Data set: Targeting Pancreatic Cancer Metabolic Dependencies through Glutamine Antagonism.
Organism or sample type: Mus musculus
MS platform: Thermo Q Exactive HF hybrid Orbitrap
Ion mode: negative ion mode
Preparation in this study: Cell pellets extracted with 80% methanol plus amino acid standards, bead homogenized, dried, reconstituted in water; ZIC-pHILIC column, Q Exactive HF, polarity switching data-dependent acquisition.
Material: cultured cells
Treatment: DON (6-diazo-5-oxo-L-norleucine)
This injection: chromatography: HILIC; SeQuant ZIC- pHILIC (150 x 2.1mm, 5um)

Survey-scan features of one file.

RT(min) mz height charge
2.36 78.0258 7.7e4 -
2.36 166.0395 7.2e4 -
2.36 363.3257 6.8e4 -
2.36 336.2169 6.8e4 -
2.36 224.0272 6.4e4 -
2.36 240.0585 6.1e4 -
2.36 314.0770 5.0e4 -
2.36 353.3413 4.1e4 -
2.36 961.3290 3.5e4 -
2.36 167.0368 2.9e4 -
2.36 395.3883 2.8e4 -
2.36 406.7754 2.8e4 -
2.39 355.2843 1.3e5 1
2.39 618.5806 1.1e5 1
2.39 335.2948 1.0e5 -
2.39 334.3105 1.0e5 -
2.39 750.5426 9.9e4 -
2.39 790.5212 8.5e4 1
2.39 538.5193 7.3e4 -
2.39 673.4796 6.1e4 1
2.39 522.4869 5.6e4 -
2.39 309.2218 5.0e4 -
2.39 78.0227 3.2e4 -
2.39 876.5660 3.2e4 -
2.39 547.2819 3.2e4 -
2.39 702.5416 2.7e4 -
2.43 333.2789 1.7e5 1
2.43 742.5365 1.1e5 -
2.43 764.5024 9.3e4 -
2.43 308.2947 9.1e4 -
2.43 871.5664 7.3e4 -
2.43 671.4638 6.7e4 1
2.43 419.2555 5.6e4 -
2.43 699.4943 5.4e4 -
2.43 265.2531 5.3e4 -
2.43 297.2790 5.2e4 -
2.43 429.3210 4.2e4 -
2.43 355.3208 3.7e4 -
2.43 179.0553 3.1e4 -
2.43 238.1274 3.1e4 -
